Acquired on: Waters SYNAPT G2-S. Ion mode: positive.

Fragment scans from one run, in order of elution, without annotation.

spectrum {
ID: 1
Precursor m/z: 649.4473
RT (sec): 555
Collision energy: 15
• 231.9503;16
• 242.8445;10
• 265.2712;7
• 267.2519;8
• 309.8897;26
• 311.0104;13
• 312.8781;41
• 322.8596;9
• 332.9827;9
• 363.1716;8
• 426.4633;14
• 466.8591;17
• 488.2164;16
• 525.9147;8
• 549.3746;8
• 559.2377;8
• 564.5070;9
• 593.3646;9
• 612.6776;9
• 616.2563;13
• 649.4415;100
• 649.4548;80
}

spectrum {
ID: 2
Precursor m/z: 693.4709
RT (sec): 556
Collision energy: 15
• 107.0469;49
• 158.9637;72
• 185.1311;49
• 200.8654;40
• 217.0409;49
• 217.1181;49
• 221.0833;64
• 286.2834;60
• 288.1546;64
• 331.2202;38
• 332.2254;55
• 335.1338;64
• 364.7993;60
• 365.9247;62
• 409.2634;40
• 486.1759;43
• 490.8468;100
• 510.7521;42
• 535.9311;58
• 547.3991;66
• 644.0090;60
• 650.6982;55
}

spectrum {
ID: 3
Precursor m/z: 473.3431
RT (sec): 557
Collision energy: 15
• 257.7629;1
• 473.3435;100
}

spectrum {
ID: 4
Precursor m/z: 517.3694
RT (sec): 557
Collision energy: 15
• 129.9850;3
• 142.0643;3
• 144.9284;3
• 186.9129;3
• 202.8614;2
• 229.0007;2
• 252.9991;2
• 278.8959;5
• 304.8527;3
• 335.8863;3
• 341.2690;5
• 346.7930;2
• 364.8252;3
• 392.8900;2
• 436.6610;3
• 451.6954;2
• 456.8272;2
• 466.0231;3
• 488.0250;4
• 504.4631;4
• 512.1581;2
• 517.3702;100
}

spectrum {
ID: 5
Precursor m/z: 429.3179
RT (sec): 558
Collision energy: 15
• 158.0316;1
• 158.9633;1
• 175.8089;1
• 311.2954;1
• 417.4124;1
• 429.3171;100
}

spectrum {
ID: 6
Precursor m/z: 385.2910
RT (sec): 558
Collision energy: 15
• 156.9827;1
• 184.8885;1
• 199.1224;1
• 201.8579;1
• 238.0479;1
• 242.9366;1
• 246.9937;1
• 268.1378;1
• 292.1994;1
• 304.0805;1
• 316.6730;1
• 332.3826;1
• 335.3338;1
• 348.3570;1
• 350.6534;1
• 385.2912;100
}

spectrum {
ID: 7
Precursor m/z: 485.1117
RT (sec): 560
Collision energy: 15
• 147.0025;17
• 158.9641;100
• 170.0256;20
• 190.9641;36
• 196.8681;35
• 217.0427;29
• 217.1167;36
• 222.9080;24
• 241.1175;37
• 284.9581;26
• 287.1588;18
• 300.8896;19
• 349.9901;27
• 353.1356;17
• 359.2249;20
• 362.9110;40
• 395.2320;24
• 429.2928;23
• 447.2892;20
• 451.1159;21
}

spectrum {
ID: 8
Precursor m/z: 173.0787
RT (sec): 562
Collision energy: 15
• 118.0508;25
• 129.0994;24
• 130.0647;100
• 131.0816;46
• 132.0827;24
• 133.0818;26
• 134.0682;22
• 135.1674;18
• 144.0798;42
• 145.0890;28
• 146.0853;20
• 155.8958;22
• 156.0645;25
• 157.0759;50
• 157.0866;25
• 159.1077;42
• 160.1021;28
• 166.0863;20
• 173.0770;26
}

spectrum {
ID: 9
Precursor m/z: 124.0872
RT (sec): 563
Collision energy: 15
• 123.0896;51
• 124.0836;19
• 124.0875;100
}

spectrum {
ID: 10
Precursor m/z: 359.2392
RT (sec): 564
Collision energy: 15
• 157.0359;5
• 161.1033;2
• 161.1753;2
• 169.9973;4
• 176.9892;3
• 243.1836;2
• 257.1389;4
• 268.2935;3
• 271.1541;2
• 280.1712;4
• 315.1790;2
• 341.0915;2
• 343.2168;2
• 343.2281;2
• 359.2405;100
}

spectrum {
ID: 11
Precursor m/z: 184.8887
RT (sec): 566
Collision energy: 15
• 143.0859;47
• 148.0837;80
• 157.0828;53
• 160.1104;100
• 168.0817;70
• 169.0801;63
• 171.1006;50
}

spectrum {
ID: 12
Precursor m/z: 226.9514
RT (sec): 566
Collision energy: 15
• 106.0678;35
• 132.0809;65
• 133.0754;52
• 134.0954;33
• 148.0894;100
• 157.0937;27
• 175.0999;27
• 184.0971;40
• 184.1140;42
• 185.1219;71
• 187.1117;62
• 194.0977;77
}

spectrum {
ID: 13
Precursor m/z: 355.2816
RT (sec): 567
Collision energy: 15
• 105.0718;1
• 149.0389;1
• 170.0968;3
• 172.1152;1
• 185.1664;1
• 196.0872;3
• 214.1637;1
• 239.0787;2
• 297.2598;1
• 313.1990;2
• 332.1716;2
• 338.0304;2
• 346.3853;1
• 355.2814;100
}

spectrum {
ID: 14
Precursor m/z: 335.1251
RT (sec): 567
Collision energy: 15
• 184.8872;100
• 235.1561;35
• 237.1145;81
• 255.0447;63
• 269.0421;42
• 287.2166;49
• 292.1847;51
}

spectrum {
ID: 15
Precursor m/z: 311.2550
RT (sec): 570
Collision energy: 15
• 131.0680;2
• 135.0642;3
• 149.1075;3
• 178.0179;2
• 181.0912;2
• 182.9618;2
• 184.8856;4
• 193.1576;2
• 196.1882;2
• 203.0705;2
• 246.9795;2
• 267.1547;3
• 290.3636;8
• 295.1921;2
• 311.2551;100
}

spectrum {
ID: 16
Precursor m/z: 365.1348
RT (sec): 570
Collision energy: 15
• 107.0922;55
• 162.0119;62
• 173.0600;53
• 184.1239;35
• 186.9133;100
• 207.1023;90
• 229.0036;58
• 234.0907;40
• 240.8542;48
• 304.8549;53
• 324.3182;35
• 326.9724;58
• 329.1839;97
• 348.1740;50
• 365.1368;46
}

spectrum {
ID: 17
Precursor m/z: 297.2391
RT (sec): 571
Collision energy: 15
• 109.0542;25
• 161.0176;39
• 184.8884;42
• 184.8943;54
• 184.9241;30
• 191.1186;100
• 192.9798;26
• 196.1217;58
• 202.1564;47
• 208.0738;32
• 212.0856;74
• 214.1707;25
• 256.1821;26
• 256.2617;67
• 257.2653;28
• 297.2390;25
}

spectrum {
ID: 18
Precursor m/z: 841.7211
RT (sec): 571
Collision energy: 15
• 112.0523;3
• 158.9634;3
• 331.2267;3
• 402.4555;3
• 415.6825;6
• 430.3221;3
• 559.4669;3
• 571.4723;3
• 607.0316;3
• 614.4998;3
• 661.4248;3
• 668.4974;3
• 674.3420;3
• 684.5681;5
• 702.4733;3
• 718.1595;3
• 770.9531;4
• 780.1462;3
• 783.5782;4
• 820.6885;4
• 833.8790;7
• 841.7219;100
}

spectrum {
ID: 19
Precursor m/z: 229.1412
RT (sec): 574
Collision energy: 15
• 109.8766;39
• 122.0598;76
• 132.0842;50
• 148.1204;37
• 155.9421;58
• 157.0761;74
• 159.1180;60
• 167.1441;42
• 171.0927;84
• 174.1255;39
• 185.1187;47
• 189.1143;39
• 200.1277;61
• 229.1436;100
}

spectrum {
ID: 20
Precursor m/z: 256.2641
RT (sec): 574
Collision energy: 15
• 119.0621;57
• 120.0570;24
• 127.0570;26
• 162.1065;100
• 170.0935;38
• 184.0583;26
• 189.7978;34
• 199.1178;66
• 203.0926;78
• 215.0881;36
• 242.1031;67
• 249.2489;38
• 256.2650;63
}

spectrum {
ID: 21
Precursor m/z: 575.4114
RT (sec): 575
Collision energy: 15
• 164.9302;16
• 184.8884;16
• 256.3199;16
• 268.0004;31
• 268.7490;26
• 298.9328;20
• 303.1183;27
• 350.1916;30
• 351.1466;27
• 365.1435;16
• 379.1717;30
• 443.8036;23
• 453.7913;25
• 466.1516;74
• 500.9660;23
• 515.7142;22
• 532.4194;24
• 547.3439;45
• 547.7900;17
• 559.3015;22
• 568.6597;38
• 575.4133;100
}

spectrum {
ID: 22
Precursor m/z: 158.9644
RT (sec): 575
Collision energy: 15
• 107.0607;53
• 117.0528;92
• 117.0574;100
• 133.0782;74
• 136.0235;81
• 143.0716;57
• 144.0573;67
• 144.0810;77
• 147.0911;45
}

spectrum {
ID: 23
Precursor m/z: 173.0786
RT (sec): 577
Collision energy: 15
• 108.1011;79
• 118.0645;65
• 137.0922;74
• 142.0253;74
• 143.0757;41
• 144.0839;41
• 145.0813;100
• 148.0885;41
• 150.8393;94
• 158.0945;56
• 161.0924;71
}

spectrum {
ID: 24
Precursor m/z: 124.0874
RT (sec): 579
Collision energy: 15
• 121.2755;97
• 124.0883;100
}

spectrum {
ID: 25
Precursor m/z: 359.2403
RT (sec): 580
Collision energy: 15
• 107.9692;3
• 119.0859;3
• 150.0672;2
• 158.0988;3
• 163.1168;2
• 174.0995;4
• 185.0256;3
• 203.0570;4
• 224.0310;2
• 244.2024;4
• 268.2974;3
• 275.0192;3
• 282.1886;5
• 319.1519;5
• 326.9669;3
• 328.9574;4
• 359.2381;100
}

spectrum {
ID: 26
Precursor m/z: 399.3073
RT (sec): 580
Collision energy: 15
• 154.0775;21
• 165.0730;24
• 203.0668;17
• 215.1544;53
• 223.7444;21
• 272.1960;27
• 283.2677;40
• 284.2687;22
• 311.2940;18
• 317.1672;16
• 355.2103;33
• 357.2036;29
• 359.2336;23
• 399.3082;100
}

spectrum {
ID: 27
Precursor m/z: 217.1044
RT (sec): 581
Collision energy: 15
• 103.8466;25
• 104.0485;28
• 112.0352;26
• 122.0888;41
• 123.1431;40
• 124.1118;23
• 127.8831;24
• 130.1161;33
• 130.1297;22
• 131.1414;100
• 131.1589;27
• 132.0564;22
• 137.9689;30
• 143.9138;38
• 159.9384;59
• 161.0923;33
• 176.8759;23
• 182.8820;26
• 203.0835;33
• 204.1501;25
• 214.1251;41
• 217.1049;57
}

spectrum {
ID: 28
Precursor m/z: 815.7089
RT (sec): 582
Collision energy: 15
• 174.0188;6
• 175.0352;8
• 208.8768;7
• 243.0188;6
• 299.9827;6
• 329.1756;13
• 393.6605;5
• 423.2890;7
• 425.3273;6
• 453.3870;7
• 480.4589;7
• 501.2068;8
• 537.4891;14
• 538.4852;8
• 549.8011;6
• 552.5036;7
• 559.3154;11
• 575.2527;7
• 582.0536;6
• 662.9294;8
• 815.6998;82
• 815.7142;100
}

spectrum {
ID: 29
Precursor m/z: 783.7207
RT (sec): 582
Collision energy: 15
• 200.2499;7
• 226.9530;5
• 265.1072;5
• 385.2773;6
• 393.9787;8
• 410.1178;5
• 423.9129;4
• 512.5536;6
• 521.5970;5
• 534.8326;4
• 564.1506;5
• 592.3546;9
• 607.2694;7
• 631.5319;4
• 673.5342;6
• 677.0519;5
• 690.1468;5
• 699.7592;4
• 735.1296;7
• 747.1235;4
• 783.7170;100
• 783.7288;43
}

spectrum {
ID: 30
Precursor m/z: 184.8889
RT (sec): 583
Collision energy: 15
• 101.9660;81
• 119.0855;81
• 142.0647;74
• 143.0718;70
• 144.8341;89
• 158.0912;100
• 172.1119;85
}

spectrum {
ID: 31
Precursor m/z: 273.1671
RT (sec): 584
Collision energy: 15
• 147.1047;30
• 171.0998;48
• 174.1099;25
• 189.0306;28
• 192.1191;29
• 199.0732;100
• 201.1318;28
• 202.1545;45
• 229.1957;33
• 230.1385;54
• 232.1241;26
• 232.1316;33
• 247.3134;28
• 273.1693;64
}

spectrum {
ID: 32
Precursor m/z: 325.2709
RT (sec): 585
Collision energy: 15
• 122.9084;9
• 131.8984;13
• 152.1627;14
• 154.0721;21
• 181.0313;14
• 187.2213;12
• 196.0318;14
• 203.1161;15
• 204.8845;16
• 216.8328;18
• 258.7591;11
• 269.9733;11
• 271.2532;15
• 286.1477;10
• 287.0262;15
• 288.2203;11
• 292.2403;13
• 295.3466;12
• 315.2406;11
• 318.2618;12
• 322.1620;11
• 325.2728;100
}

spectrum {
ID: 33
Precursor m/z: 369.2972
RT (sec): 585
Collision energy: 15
• 123.1179;8
• 133.0152;13
• 149.0441;13
• 180.0151;18
• 182.8907;8
• 185.8880;11
• 219.9501;23
• 222.9077;14
• 231.7485;8
• 232.9828;12
• 234.1173;12
• 301.8694;10
• 309.1713;8
• 309.2068;9
• 311.7086;11
• 318.7517;11
• 331.2142;14
• 334.8063;10
• 345.8615;8
• 364.6724;8
• 365.0677;11
• 369.3000;100
}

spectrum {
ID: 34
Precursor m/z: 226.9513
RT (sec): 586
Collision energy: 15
• 119.0679;46
• 130.0665;41
• 131.0714;100
• 143.0597;46
• 148.0845;76
• 182.0877;62
• 209.1055;46
• 215.0915;86
}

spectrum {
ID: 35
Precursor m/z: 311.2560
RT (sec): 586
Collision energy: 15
• 107.0831;43
• 172.0861;55
• 184.8880;100
• 185.0147;70
• 188.9017;34
• 194.0140;40
• 213.1111;53
• 267.1031;34
}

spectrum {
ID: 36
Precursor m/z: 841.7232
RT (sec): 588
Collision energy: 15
• 121.1009;6
• 312.8748;4
• 352.8998;5
• 365.1975;7
• 433.3511;5
• 502.8804;5
• 505.0260;5
• 524.2764;6
• 534.4567;5
• 538.4683;5
• 564.5024;7
• 565.5035;4
• 585.4814;4
• 585.4902;5
• 590.7914;4
• 600.5059;13
• 605.5583;4
• 614.8041;4
• 764.1404;4
• 778.7670;5
• 841.7175;100
• 841.7314;93
}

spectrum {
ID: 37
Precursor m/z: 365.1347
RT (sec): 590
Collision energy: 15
• 102.0152;17
• 162.1023;12
• 167.0868;17
• 184.8877;11
• 196.9577;13
• 206.7770;15
• 213.0152;21
• 230.0751;15
• 238.9317;11
• 270.8756;34
• 279.9281;20
• 281.0683;15
• 282.8754;11
• 284.9565;11
• 286.1758;11
• 293.8797;11
• 294.0151;11
• 305.8498;11
• 334.3383;24
• 347.8671;21
• 355.3183;17
• 365.1377;100
}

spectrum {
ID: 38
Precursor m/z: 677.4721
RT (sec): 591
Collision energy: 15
• 186.2175;17
• 187.2201;14
• 259.1113;25
• 261.3099;17
• 322.0725;20
• 346.7815;23
• 347.0434;15
• 350.8171;16
• 394.7510;15
• 399.2172;31
• 432.7602;19
• 456.2438;25
• 477.8741;14
• 523.9505;16
• 530.0699;16
• 547.8746;22
• 586.4065;16
• 625.0519;14
• 638.4543;33
• 641.4266;30
• 671.9031;32
• 677.4778;100
}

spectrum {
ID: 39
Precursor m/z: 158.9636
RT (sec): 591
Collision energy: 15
• 105.0460;100
• 122.0724;24
• 130.0499;32
• 130.0682;29
• 157.0798;24
}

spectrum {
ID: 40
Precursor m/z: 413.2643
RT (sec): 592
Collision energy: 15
• 112.9614;47
• 144.9311;47
• 148.9367;84
• 213.1399;72
• 250.9422;78
• 269.2755;84
• 298.8235;44
• 321.3512;78
• 369.2684;47
• 372.7666;53
• 373.3043;69
• 386.8413;100
• 389.2398;56
• 408.9743;75
}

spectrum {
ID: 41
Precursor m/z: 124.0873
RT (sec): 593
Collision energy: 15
• 124.0868;100
}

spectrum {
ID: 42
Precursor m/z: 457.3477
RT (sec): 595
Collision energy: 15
• 155.8049;2
• 169.0810;4
• 184.7961;5
• 184.8828;2
• 184.8880;9
• 200.8595;5
• 203.0271;3
• 238.9519;2
• 243.1037;4
• 252.8716;4
• 252.8773;2
• 262.9519;6
• 283.1203;3
• 295.0893;3
• 336.7002;3
• 371.1951;4
• 387.0898;3
• 417.2679;4
• 442.2062;2
• 457.3486;100
}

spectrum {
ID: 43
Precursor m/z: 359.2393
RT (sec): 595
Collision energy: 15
• 119.0876;4
• 137.0757;4
• 175.0361;3
• 210.9358;4
• 240.1278;5
• 244.8696;6
• 246.0423;3
• 282.8720;6
• 299.0899;4
• 299.2025;3
• 303.2284;2
• 343.1513;4
• 359.2391;100
}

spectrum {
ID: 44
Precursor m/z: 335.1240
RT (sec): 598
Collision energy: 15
• 115.0936;26
• 129.0701;34
• 132.0563;45
• 149.0763;29
• 157.1005;60
• 163.9851;100
• 200.8631;81
• 213.1170;47
• 225.8806;43
• 234.1163;26
• 251.1237;31
• 296.9164;29
• 302.2866;45
• 308.0676;33
• 313.1954;55
• 319.1687;36
}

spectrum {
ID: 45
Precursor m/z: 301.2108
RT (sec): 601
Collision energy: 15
• 105.0562;80
• 116.0921;54
• 133.9280;43
• 157.0375;90
• 171.1467;39
• 171.2103;39
• 178.8169;43
• 178.9418;100
• 193.0717;38
• 199.8712;44
• 203.1033;38
• 204.1340;43
• 229.7567;54
• 239.2538;59
• 242.1128;59
• 243.1301;38
• 243.1490;64
• 264.8451;64
• 286.9833;44
• 289.0305;85
• 292.1379;51
• 301.2079;67
}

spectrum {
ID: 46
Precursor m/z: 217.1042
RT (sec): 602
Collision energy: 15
• 107.0627;28
• 115.0583;28
• 133.0755;52
• 134.1688;35
• 142.0707;26
• 146.0794;35
• 147.1024;39
• 157.8053;39
• 160.0867;100
• 161.0699;37
• 161.0944;37
• 161.8907;26
• 162.1021;30
• 176.1179;67
• 201.1072;44
• 204.0923;91
• 211.7703;30
• 217.1029;76
}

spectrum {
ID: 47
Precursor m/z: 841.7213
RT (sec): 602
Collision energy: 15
• 184.8925;2
• 281.1169;5
• 296.9992;2
• 468.3671;2
• 482.4339;3
• 490.9415;3
• 529.4171;2
• 537.4898;3
• 538.4821;2
• 562.5729;2
• 563.4882;2
• 564.5084;2
• 587.4988;4
• 589.4952;3
• 616.0865;4
• 637.3678;3
• 654.5725;2
• 707.5580;2
• 714.4906;3
• 730.4781;3
• 772.9496;3
• 841.7217;100
}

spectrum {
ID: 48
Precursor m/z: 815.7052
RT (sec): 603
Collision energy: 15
• 134.9909;3
• 225.0561;7
• 303.0570;3
• 349.8513;4
• 400.4770;4
• 457.8929;3
• 523.4740;3
• 531.4287;3
• 536.3068;4
• 538.4829;3
• 539.4968;5
• 545.1363;3
• 545.4501;3
• 549.4064;4
• 559.4617;15
• 585.1987;3
• 651.7676;3
• 675.5048;3
• 703.9616;6
• 748.0047;5
• 781.5162;6
• 815.7081;100
}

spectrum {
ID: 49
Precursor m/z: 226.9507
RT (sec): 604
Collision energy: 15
• 106.0648;51
• 107.9328;18
• 134.1010;100
• 139.9143;21
• 141.9647;23
• 142.0287;22
• 143.0585;19
• 145.1679;33
• 148.0850;28
• 154.0970;20
• 159.0547;25
• 161.1078;29
• 168.0818;20
• 182.8371;20
• 186.0786;19
• 189.1156;72
• 194.0220;22
• 202.0566;20
• 206.9183;28
• 210.9727;31
• 214.1552;17
• 214.9451;19
}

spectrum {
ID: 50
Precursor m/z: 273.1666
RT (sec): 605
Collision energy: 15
• 114.9481;50
• 125.0723;21
• 150.1260;36
• 151.0565;35
• 160.0700;36
• 162.9212;24
• 163.0511;33
• 168.0668;67
• 173.0914;53
• 200.0862;23
• 205.8865;58
• 215.1469;35
• 224.2560;27
• 227.1486;21
• 239.8201;29
• 264.7878;27
• 265.9211;29
• 273.1665;100
}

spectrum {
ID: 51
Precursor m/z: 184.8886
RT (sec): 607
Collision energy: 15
• 117.0553;95
• 169.0871;100
}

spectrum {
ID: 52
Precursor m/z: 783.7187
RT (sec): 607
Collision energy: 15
• 119.1557;3
• 124.0881;3
• 158.9639;3
• 172.0692;8
• 234.8983;6
• 313.8766;3
• 347.8839;2
• 356.9785;3
• 380.8585;3
• 456.8255;3
• 467.8614;3
• 483.8227;5
• 502.2037;9
• 514.3193;3
• 538.8261;3
• 552.5451;3
• 592.2206;4
• 619.0884;3
• 625.5024;3
• 660.7335;3
• 684.5784;3
• 783.7235;100
}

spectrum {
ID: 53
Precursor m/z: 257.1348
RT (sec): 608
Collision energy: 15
• 135.0905;51
• 136.0773;42
• 158.0732;100
• 160.0896;42
• 163.0951;58
• 196.1098;37
• 197.1158;51
• 199.1253;72
• 201.1397;37
• 211.1162;91
• 216.1596;35
• 225.1225;58
}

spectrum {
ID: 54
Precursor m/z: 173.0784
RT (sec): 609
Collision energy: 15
• 108.8713;33
• 109.0172;33
• 109.0859;36
• 119.9802;40
• 123.0513;44
• 125.0784;58
• 129.8978;64
• 132.0814;87
• 133.1027;62
• 135.1318;31
• 136.0875;100
• 139.0066;42
• 144.1239;51
• 145.0744;36
• 145.1705;44
• 146.9958;53
• 150.9297;44
• 157.0502;33
• 157.1642;36
• 158.1013;42
• 169.9999;53
• 173.0814;40
}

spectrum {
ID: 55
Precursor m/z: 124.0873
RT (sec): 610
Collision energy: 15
• 107.0593;52
• 124.0872;100
}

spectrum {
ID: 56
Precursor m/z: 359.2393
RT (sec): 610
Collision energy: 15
• 144.9850;12
• 149.0222;35
• 149.0271;12
• 173.0770;21
• 179.1000;18
• 212.2413;14
• 302.1379;25
• 313.1954;21
• 332.3608;11
• 359.2350;100
}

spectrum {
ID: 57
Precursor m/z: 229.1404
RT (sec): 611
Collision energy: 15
• 107.0601;44
• 119.0615;44
• 126.1088;88
• 132.0773;35
• 144.0825;77
• 148.0868;49
• 156.0584;49
• 158.0969;44
• 172.0865;56
• 174.1050;58
• 174.1143;56
• 176.0812;100
• 189.1020;35
• 200.1463;40
• 202.1313;93
• 212.2369;40
• 215.0914;44
• 229.1383;47
}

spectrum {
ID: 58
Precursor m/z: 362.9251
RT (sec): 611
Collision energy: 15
• 124.0905;91
• 171.0815;92
• 187.0982;100
• 249.1310;85
• 301.2290;73
• 304.8527;54
}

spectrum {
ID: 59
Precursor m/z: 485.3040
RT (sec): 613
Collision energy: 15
• 148.9392;36
• 149.0199;55
• 154.9655;38
• 156.0142;50
• 158.0717;35
• 158.9654;36
• 235.0114;48
• 278.7754;48
• 293.0203;54
• 303.1662;34
• 310.1743;64
• 317.0908;34
• 344.8643;41
• 385.6956;68
• 402.3469;50
• 405.2621;43
• 427.0711;50
• 432.1971;73
• 456.0056;39
• 456.2340;100
• 457.7570;46
• 479.7195;55
}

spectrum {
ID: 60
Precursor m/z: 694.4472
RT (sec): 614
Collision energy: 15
• 158.9627;11
• 175.0002;7
• 218.7929;7
• 227.9548;6
• 254.8228;10
• 280.9599;6
• 311.2879;18
• 311.2972;12
• 312.3041;5
• 320.3839;5
• 385.7903;5
• 489.2599;7
• 500.9535;6
• 502.8108;5
• 507.2558;6
• 538.4351;9
• 584.3064;6
• 614.5150;6
• 668.1237;5
• 678.5758;5
• 689.0580;5
• 694.4474;100
}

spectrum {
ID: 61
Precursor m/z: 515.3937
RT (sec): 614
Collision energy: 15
• 106.9505;13
• 107.9646;30
• 111.0444;13
• 158.9616;20
• 184.8875;15
• 186.8847;19
• 187.0607;17
• 243.8452;13
• 250.9731;22
• 252.8775;23
• 272.2486;13
• 313.1703;14
• 385.2296;14
• 422.1709;12
• 438.2284;23
• 439.9453;13
• 460.0210;11
• 475.3214;18
• 502.2377;23
• 515.3872;100
}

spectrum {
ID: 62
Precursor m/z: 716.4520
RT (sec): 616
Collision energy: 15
• 226.9503;100
• 235.1014;23
• 242.9299;41
• 244.1612;39
• 252.8724;20
• 252.8812;28
• 377.1098;41
• 402.8506;28
• 408.0655;27
• 445.8515;25
• 448.1710;25
• 448.2885;39
• 475.3461;25
• 538.4884;21
• 556.8210;31
• 560.1284;21
• 581.3306;32
• 606.0820;27
• 615.4902;27
• 636.7703;27
• 642.7502;37
• 650.4145;34
}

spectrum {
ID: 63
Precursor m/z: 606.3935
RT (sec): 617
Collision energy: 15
• 107.0298;4
• 166.1879;3
• 183.0150;4
• 200.8642;4
• 225.0274;3
• 274.8902;3
• 321.0958;4
• 321.8999;4
• 335.9866;3
• 357.4145;5
• 361.8919;4
• 366.9151;4
• 386.2030;5
• 409.8671;5
• 416.2454;4
• 427.3003;4
• 432.2001;4
• 489.9131;3
• 496.8521;4
• 523.5771;3
• 582.2446;4
• 606.3929;100
}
